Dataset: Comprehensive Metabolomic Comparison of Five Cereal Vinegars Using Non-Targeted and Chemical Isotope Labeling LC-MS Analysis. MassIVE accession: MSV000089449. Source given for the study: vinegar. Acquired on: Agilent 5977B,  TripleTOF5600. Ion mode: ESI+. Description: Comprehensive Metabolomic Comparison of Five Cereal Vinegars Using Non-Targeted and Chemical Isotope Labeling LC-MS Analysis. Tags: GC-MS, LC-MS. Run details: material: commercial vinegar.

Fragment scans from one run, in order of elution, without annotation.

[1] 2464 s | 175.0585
92.9023 [100] 133.9250 [28] 70.9434 [17] 74.9329 [16] 53.9419 [11] 55.9378 [10] 84.9626 [10] 72.9385 [8] 77.0374 [6] 115.9378 [6] 126.9570 [5] 128.0575 [4] 69.9365 [4] 56.9716 [4]

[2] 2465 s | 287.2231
209.8757 [100] 171.8591 [56] 128.8804 [31] 227.8864 [26] 185.8824 [23] 84.9581 [22] 199.8627 [22] 248.9578 [21] 227.0605 [20] 136.9901 [20] 199.8965 [19] 182.9931 [18] 55.9387 [18] 72.9368 [14]

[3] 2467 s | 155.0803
72.9389 [100] 67.9373 [79] 55.9369 [57] 81.0715 [54] 118.9208 [36] 51.9441 [32] 85.9475 [24] 113.9610 [21] 68.9443 [16] 56.9666 [16] 71.9323 [15] 155.0806 [12] 80.9955 [12] 55.0618 [11]

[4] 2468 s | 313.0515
230.8856 [100] 156.8879 [94] 91.0547 [72] 149.0227 [51] 295.0503 [43] 205.8496 [38] 84.9623 [36] 169.0128 [35] 209.0162 [33] 180.9066 [31] 223.0753 [30] 187.0219 [28] 213.0286 [26] 127.0076 [26]

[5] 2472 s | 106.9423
91.0546 [100] 65.0412 [52] 77.0403 [44] 55.9364 [39] 51.0265 [38] 50.0177 [30] 72.9383 [26] 71.9301 [25] 60.9876 [23] 56.9676 [21] 79.0558 [20] 105.0735 [15] 78.0350 [14] 63.0243 [13]

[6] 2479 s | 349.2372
204.8325 [100] 91.0561 [99] 172.8712 [50] 140.9164 [48] 149.0207 [36] 313.7988 [21] 289.0066 [20] 266.8350 [19] 136.9894 [19] 234.8368 [18] 149.0295 [18] 217.0507 [17] 284.8435 [15] 126.9482 [13]

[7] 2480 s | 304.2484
172.8601 [100] 143.8580 [25] 72.9379 [18] 128.8708 [17] 111.1177 [11] 243.9656 [10] 262.8648 [9] 144.8650 [9] 127.8678 [7] 174.8818 [7] 55.9353 [7] 170.9852 [6] 169.9754 [5] 190.8776 [5]

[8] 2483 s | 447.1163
343.0130 [100] 149.0208 [53] 207.0322 [49] 447.1208 [32] 341.0196 [24] 73.0491 [20] 326.9892 [18] 342.0233 [17] 431.0929 [17] 429.0977 [17] 325.7453 [14] 147.0688 [13] 431.0592 [12] 340.9987 [11]

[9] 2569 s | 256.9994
134.8923 [100] 168.0718 [92] 113.9605 [82] 181.0835 [80] 194.0719 [74] 141.9573 [57] 136.9891 [56] 183.0963 [52] 72.9393 [51] 70.9613 [50] 56.9452 [49] 220.8785 [44] 211.0916 [43] 182.0910 [40]

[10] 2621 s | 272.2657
156.8862 [100] 84.9579 [36] 112.8959 [25] 230.8816 [22] 227.1803 [13] 198.0942 [12] 91.0523 [11] 55.9365 [9] 186.8974 [4] 143.9381 [3]

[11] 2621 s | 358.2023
341.0969 [100] 152.0608 [17] 115.0413 [13] 341.0643 [12] 91.0570 [9] 298.7944 [8] 156.8842 [8] 116.0456 [7] 160.9896 [6] 317.1122 [6] 311.9662 [6] 269.9901 [5] 115.9649 [5] 241.0823 [5]

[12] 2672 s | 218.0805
200.1270 [100] 84.0811 [17] 156.1019 [13] 128.1064 [8] 182.1154 [7] 131.0023 [5] 140.9125 [4] 152.1040 [3] 110.0960 [2] 58.0626 [2] 143.0683 [2] 100.9313 [2] 70.0682 [2] 55.9364 [2]

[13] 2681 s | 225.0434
209.0286 [100] 192.9976 [90] 207.0330 [18] 164.9714 [14] 166.9786 [12] 117.0010 [10] 120.9968 [10] 191.0221 [10] 77.0400 [7] 208.0397 [6] 73.0489 [6] 133.0177 [6] 177.9697 [6] 135.0150 [6]

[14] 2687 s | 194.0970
135.0446 [100] 107.0490 [83] 77.0404 [40] 134.8929 [16] 58.0674 [10] 79.0546 [8] 51.0259 [5] 55.9368 [5] 152.8968 [4] 162.8952 [4] 72.9389 [4] 91.0529 [3] 152.0643 [3] 89.0440 [3]
